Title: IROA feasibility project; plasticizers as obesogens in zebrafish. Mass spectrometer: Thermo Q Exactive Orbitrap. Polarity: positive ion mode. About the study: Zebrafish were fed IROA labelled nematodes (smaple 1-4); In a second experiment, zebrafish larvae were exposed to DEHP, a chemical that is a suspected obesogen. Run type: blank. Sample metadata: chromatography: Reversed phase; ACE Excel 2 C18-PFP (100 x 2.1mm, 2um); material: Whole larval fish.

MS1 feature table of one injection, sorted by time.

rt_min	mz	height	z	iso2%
0.69	810.424	2.3e5	-	-
0.69	634.550	2.1e5	-	-
0.69	954.316	2.1e5	-	-
0.69	633.553	1.8e5	-	-
0.69	728.475	1.8e5	-	-
0.69	496.642	1.8e5	-	-
0.69	660.530	1.5e5	-	-
0.69	262.811	1.4e5	-	-
0.69	776.452	1.3e5	-	-
0.69	718.495	1.0e5	-	-
0.69	840.401	9.5e4	-	-
0.69	894.366	9.1e4	-	-
0.69	96.922	5.7e4	-	-
0.69	842.391	5.1e4	-	-
0.70	809.421	1.2e5	-	-
0.70	988.285	6.0e4	-	-
0.70	113.107	9.1e4	-	-
0.70	156.076	2.2e5	-	-
0.70	128.032	4.4e4	-	-
0.71	122.081	4.8e4	-	-
0.71	204.135	7.7e4	-	-
0.71	178.008	4.5e4	-	-
0.72	156.026	9.3e4	-	-
0.72	134.045	2.1e5	1	-
0.72	88.039	4.8e4	-	-
0.72	148.039	4.8e4	-	-
0.73	74.060	1.3e5	-	-
0.74	119.081	1.9e5	-	-
0.74	89.035	1.4e5	-	-
0.74	120.066	1.0e5	-	-
0.74	127.967	4.0e4	-	-
0.74	203.052	1.6e5	1	-
0.74	94.005	4.4e4	-	-
0.74	198.097	3.7e4	-	-
0.75	121.072	2.7e5	-	-
0.75	120.077	3.3e5	1	-
0.75	192.845	1.0e5	-	-
0.75	190.848	9.2e4	-	-
0.75	160.929	7.0e4	-	-
0.75	150.900	4.1e4	-	-
0.75	128.932	4.1e4	-	-
0.75	250.804	4.0e4	-	-
0.76	148.061	1.6e5	1	-
0.76	132.889	1.4e5	-	-
0.76	142.918	1.3e5	-	-
0.76	173.916	1.2e5	-	-
0.76	134.886	8.7e4	-	-
0.76	175.913	7.4e4	-	-
0.76	183.945	5.4e4	-	-
0.76	191.926	4.8e4	-	-
0.76	144.915	4.5e4	-	-
0.76	130.050	3.9e4	-	-
0.76	149.940	1.5e5	-	-
0.76	142.948	6.1e4	-	-
0.76	189.959	5.0e4	-	-
0.76	151.937	4.4e4	-	-
0.76	166.943	4.1e4	-	-
0.77	176.103	2.0e5	1	-
0.77	115.957	6.4e4	-	-
0.77	133.927	5.2e4	-	-
0.77	159.076	5.0e4	-	-
0.77	166.053	4.9e4	1	-
0.77	365.106	4.3e4	-	-
0.77	115.037	2.5e5	-	-
0.77	131.930	1.7e5	-	-
0.77	177.007	7.4e4	-	-
0.77	93.055	5.1e4	-	-
0.77	132.984	4.2e4	-	-
0.78	148.096	6.0e4	-	-
0.78	120.966	5.0e4	-	-
0.78	104.528	4.6e4	-	-
0.79	90.977	1.2e5	-	-
0.79	82.537	1.1e5	-	-
0.80	104.070	8.4e4	-	-
0.80	90.091	4.2e4	-	-
0.80	129.155	4.0e4	-	-
0.80	155.977	6.1e4	-	-
0.80	183.972	5.7e4	-	-
0.80	206.988	5.2e4	-	-
0.81	113.032	2.2e5	-	-
0.81	176.972	1.9e5	-	-
0.81	134.118	8.7e4	-	-
0.81	128.951	8.3e4	-	-
0.81	169.977	7.5e4	-	-
0.81	103.526	4.2e4	-	-
0.81	82.026	3.6e5	1	-
0.82	108.536	5.3e4	-	-
0.82	88.076	1.3e5	-	-
0.83	115.086	1.8e5	1	-
0.83	173.042	4.3e4	-	-
0.83	111.055	4.2e4	-	-
0.83	146.117	6.0e4	-	-
0.84	104.107	2.9e5	1	-
0.84	90.977	1.7e5	-	-
0.84	199.987	6.1e4	-	-
0.84	129.027	4.4e4	-	-
0.84	148.096	4.7e4	-	-
0.85	129.102	1.9e5	1	-
0.86	365.106	2.4e5	1	-
0.86	127.039	9.3e4	-	-
0.86	200.044	1.4e5	2	-
0.86	360.148	7.2e4	1	-
0.86	85.028	6.4e4	-	-
0.86	211.551	7.5e4	2	-
0.86	145.049	5.1e4	-	-
0.88	112.062	1.5e5	-	-
0.88	166.107	6.7e4	-	-
0.88	102.055	5.6e4	-	-
0.89	136.093	2.3e5	-	-
0.89	132.077	1.6e5	1	-
0.89	126.972	4.3e4	-	-
0.89	93.074	4.1e4	-	-
0.90	157.077	2.9e5	1	-
0.90	106.086	1.6e5	-	-
0.90	160.133	1.3e5	1	-
0.90	173.051	8.5e4	-	-
0.90	139.067	7.2e4	-	-
0.90	152.947	4.3e4	-	-
0.90	80.948	7.0e4	-	-
0.90	81.014	6.3e4	-	-
0.90	142.123	4.8e4	-	-
0.90	101.034	4.3e4	-	-
0.92	76.076	3.7e4	-	-
0.92	90.092	2.2e5	-	-
0.92	120.024	1.9e5	-	-
0.92	117.085	3.5e5	-	-
0.92	136.048	1.2e5	-	-
0.92	187.058	4.3e4	-	-
0.93	162.007	1.2e5	-	-
0.93	113.060	3.9e4	-	-
0.94	133.072	4.9e4	-	-
0.94	172.977	5.4e4	-	-
0.94	127.073	2.0e5	1	-
0.94	162.112	4.4e4	-	-
0.94	185.023	3.9e4	-	-
0.96	140.043	5.2e4	-	-
0.98	82.537	1.6e5	-	-
0.98	203.052	2.0e5	1	-
1.00	80.948	5.4e4	-	-
1.01	159.037	5.3e4	-	-
1.02	144.102	8.6e4	-	-
1.02	126.027	1.0e5	-	-
1.02	104.045	4.9e4	-	-
1.03	193.988	6.0e4	-	-
1.03	102.518	5.0e4	-	-
1.04	100.039	8.4e4	-	-
1.06	74.060	7.9e4	-	-
1.07	185.065	1.1e5	-	-
1.09	85.076	1.4e5	-	-
1.09	80.050	8.8e4	1	-
1.10	107.033	3.7e4	-	-
1.10	173.164	1.7e5	1	-
1.11	72.081	5.0e4	-	-
1.11	123.103	4.3e4	-	-
1.15	74.096	2.6e5	1	-
1.16	101.003	1.7e5	-	-
1.16	176.128	4.6e4	-	-
1.17	121.096	1.1e5	-	-
1.17	123.103	6.1e4	-	-
1.19	193.002	3.4e5	1	-
1.19	128.023	1.3e5	-	-
1.19	94.515	1.1e5	-	-
1.19	128.986	1.1e5	-	-
1.19	165.007	9.8e4	1	-
1.19	104.022	4.8e4	-	-
1.19	265.023	4.5e4	-	-
1.19	185.984	4.3e4	-	-
1.20	188.022	2.4e5	1	-
1.20	119.018	2.2e5	-	-
1.20	170.012	2.1e5	1	-
1.20	106.023	1.6e5	-	-
1.20	135.003	1.4e5	-	-
1.20	152.002	1.3e5	-	-
1.20	146.997	1.0e5	-	-
1.20	115.530	9.3e4	-	-
1.20	130.526	9.0e4	-	-
1.20	110.975	8.6e4	-	-
1.20	190.963	7.3e4	-	-
1.20	112.526	7.2e4	-	-
1.20	216.018	6.1e4	-	-
1.20	188.987	4.8e4	-	-
1.20	176.030	3.7e4	-	-
1.21	134.118	4.6e4	-	-
1.22	131.081	5.1e4	-	-
1.24	122.019	2.5e5	-	-
1.25	82.537	2.1e5	-	-
1.27	98.512	1.6e5	-	-
1.28	145.035	1.3e5	-	-
1.28	143.039	5.2e4	-	-
1.28	80.948	3.8e4	-	-
1.30	227.086	7.7e4	-	-
1.30	162.998	3.1e5	-	-
1.30	90.550	3.8e4	-	-
1.31	76.039	6.6e4	-	-
1.32	162.076	5.5e4	-	-
1.33	148.019	8.2e4	-	-
1.34	102.535	5.4e4	-	-
1.34	90.504	4.3e4	-	-
1.34	161.003	3.7e4	-	-
1.34	164.994	5.0e4	-	-
1.35	211.002	5.3e4	-	-
1.35	80.948	4.2e4	-	-
1.35	107.033	3.9e4	-	-
1.40	119.001	6.2e4	-	-
1.41	90.020	7.8e4	-	-
1.41	223.987	5.4e4	-	-
1.42	183.988	8.7e4	-	-
1.44	107.070	7.2e4	-	-
1.44	124.097	6.0e4	-	-
1.45	180.990	9.0e4	-	-
1.48	82.537	1.3e5	-	-
1.49	79.520	9.7e4	-	-
1.53	82.537	1.3e5	-	-
1.53	91.524	5.4e4	-	-
1.55	156.042	2.5e5	-	-
1.55	80.948	4.1e4	-	-
1.59	146.092	4.4e4	-	-
1.59	80.948	3.9e4	-	-
1.60	83.022	3.6e5	-	-
1.61	113.057	5.8e4	-	-
1.62	115.047	1.3e5	-	-
1.62	103.539	8.6e4	-	-
1.62	175.027	5.4e4	-	-
1.62	193.038	3.9e4	-	-
1.62	82.537	1.2e5	-	-
1.62	106.041	7.7e4	-	-
1.62	197.011	7.3e4	-	-
1.62	105.526	3.6e4	-	-
1.63	114.531	8.0e4	-	-
1.63	169.047	5.7e4	-	-
1.63	113.986	4.9e4	-	-
1.63	97.534	4.4e4	-	-
1.63	129.055	1.6e5	1	-
1.64	135.041	4.2e4	-	-
1.65	80.948	3.9e4	-	-
1.67	125.032	2.2e5	1	-
1.67	103.050	1.5e5	1	-
1.67	109.526	5.2e4	-	-
1.71	82.537	1.2e5	-	-
1.71	89.071	8.5e4	-	-
1.74	155.031	6.7e4	-	-
1.75	124.526	5.1e4	-	-
1.75	109.028	4.3e4	-	-
1.75	80.948	3.8e4	-	-
1.75	152.031	9.4e4	-	-
1.75	134.534	9.2e4	-	-
1.75	115.520	5.7e4	-	-
1.78	82.537	1.1e5	-	-
1.78	89.060	4.1e4	-	-
1.78	90.504	3.8e4	-	-
1.79	169.047	9.1e4	-	-
1.80	122.528	3.8e4	-	-
1.80	131.534	3.6e4	-	-
1.80	129.055	5.8e4	-	-
1.81	147.065	5.3e4	-	-
1.82	89.035	1.4e5	-	-
1.82	72.007	1.2e5	-	-
1.82	210.060	5.1e4	-	-
1.82	84.064	3.8e4	-	-
1.83	137.015	1.1e5	-	-
1.83	151.042	9.7e4	-	-
1.83	278.027	9.2e4	-	-
1.83	176.998	8.7e4	-	-
1.83	217.526	8.6e4	1	-
1.83	146.020	8.3e4	-	-
1.83	633.093	6.7e4	-	-
1.83	210.039	6.2e4	-	-
1.83	297.032	4.8e4	-	-
1.83	198.051	4.3e4	-	-
1.83	317.051	3.5e5	1	-
1.83	419.083	3.2e5	-	-
1.83	237.010	2.2e5	-	-
1.83	133.032	2.1e5	-	-
1.83	215.078	1.5e5	-	-
1.83	243.018	1.3e5	-	-
1.83	226.014	1.3e5	1	-
1.83	194.524	1.2e5	-	-
1.83	119.090	1.1e5	-	-
1.83	126.514	1.1e5	-	-
1.83	128.009	9.7e4	-	-
1.83	215.016	8.6e4	-	-
1.83	237.000	7.9e4	-	-
1.83	180.040	7.7e4	-	-
1.83	157.027	7.6e4	-	-
1.83	451.022	7.3e4	-	-
1.83	232.076	7.1e4	-	-
1.83	158.030	6.4e4	-	-
1.83	116.013	5.9e4	-	-
1.83	160.533	4.2e4	-	-
1.83	297.002	4.1e4	-	-
1.83	183.048	3.9e4	-	-
1.84	116.024	3.6e5	-	-
1.84	293.999	3.4e5	1	9
1.84	169.036	2.9e5	-	-
1.84	435.047	2.0e5	-	-
1.84	244.112	1.9e5	-	-
1.84	255.011	1.6e5	-	-
1.84	149.024	1.2e5	-	-
1.84	247.998	9.0e4	-	-
1.84	269.018	5.7e4	-	-
1.84	259.086	5.4e4	-	-
1.84	171.007	4.3e4	-	-
1.84	421.058	4.1e4	-	-
1.84	316.549	3.8e4	-	-
1.84	140.534	8.6e4	-	-
1.84	148.018	8.5e4	-	-
1.84	136.039	7.5e4	-	-
1.84	297.972	7.2e4	-	-
1.84	129.020	6.2e4	-	-
1.84	336.024	4.1e4	-	-
1.84	450.012	4.1e4	-	-
1.84	168.017	3.9e4	-	-
1.84	149.539	3.9e4	-	-
1.85	156.509	5.2e4	-	-
1.85	174.027	4.1e4	-	-
1.85	114.055	3.9e4	-	-
1.85	190.499	4.5e4	-	-
1.85	326.995	3.7e4	-	-
1.86	128.107	7.0e4	-	-
1.86	110.060	4.3e4	-	-
1.92	244.129	1.2e5	-	-
1.93	236.110	5.8e4	1	-
1.93	262.139	4.3e4	-	-
2.01	90.504	3.7e4	-	-
2.02	104.519	5.7e4	-	-
2.02	93.037	7.6e4	1	21
2.02	117.052	3.8e4	-	-
2.03	75.026	9.2e4	-	-
2.03	118.050	5.2e4	-	-
2.05	82.537	8.6e4	-	-
2.06	117.055	1.2e5	1	-
2.06	87.044	4.9e4	-	-
2.17	126.027	6.4e4	-	-
2.20	90.977	1.6e5	-	-
2.22	232.128	2.1e5	-	-
2.22	104.034	4.7e4	-	-
2.23	119.524	3.4e5	-	-
2.23	131.032	1.6e5	-	-
2.23	145.029	1.5e5	-	-
2.23	110.519	1.5e5	-	-
2.23	122.027	1.4e5	-	-
2.23	101.023	9.9e4	-	-
2.23	123.048	7.0e4	-	-
2.23	179.004	6.2e4	-	-
2.23	117.518	4.8e4	-	-
2.23	202.020	3.7e4	-	-
2.23	224.110	9.8e4	1	-
2.25	84.081	7.3e4	-	-
2.28	124.037	4.2e4	-	-
2.29	226.974	3.7e4	-	-
2.30	111.044	8.1e4	-	-
2.35	90.976	1.6e5	-	-
2.47	102.535	4.3e4	-	-
2.48	90.550	3.8e4	-	-
2.49	90.548	4.0e4	-	-
2.49	164.147	9.9e4	-	-
2.49	132.004	7.5e4	-	-
2.49	114.971	5.1e4	-	-
2.50	140.152	1.6e5	-	-
2.50	95.153	1.2e5	-	-
2.50	79.520	1.0e5	-	-
2.50	143.959	9.4e4	-	-
2.50	154.967	4.5e4	-	-
2.50	89.035	1.4e5	-	-
2.50	143.162	7.9e4	-	-
2.51	130.008	1.6e5	-	-
2.51	119.045	5.4e4	-	-
2.52	144.992	9.2e4	-	-
2.52	127.989	5.7e4	-	-
2.52	79.520	1.2e5	-	-
2.52	140.962	5.1e4	-	-
2.52	142.207	4.3e4	-	-
2.52	125.071	4.2e4	-	-
2.53	110.009	2.0e5	-	-
2.53	139.963	1.5e5	-	-
2.53	81.014	6.3e4	-	-
2.53	222.075	3.7e4	-	-
2.53	90.110	6.0e4	-	-
2.53	136.115	5.0e4	-	-
2.53	97.969	4.8e4	-	-
2.53	90.504	4.0e4	-	-
2.53	160.104	2.3e5	-	-
2.53	139.119	1.5e5	-	-
2.53	100.932	3.8e4	-	-
2.54	129.979	7.9e4	-	-
2.55	140.126	1.6e5	-	-
2.56	138.077	6.6e4	-	-
2.57	142.962	5.7e4	-	-
2.59	102.535	4.9e4	-	-
2.63	88.076	9.2e4	-	-
2.76	142.123	1.6e5	1	-
2.80	79.520	9.6e4	-	-
2.85	226.951	9.0e4	-	-
2.88	121.040	2.5e5	1	-
2.89	161.032	4.9e4	-	-
2.91	127.073	1.7e5	1	-
2.98	187.986	1.0e5	-	-
3.04	158.154	5.2e4	1	-
3.06	248.124	5.9e4	-	-
3.06	240.105	3.7e4	-	-
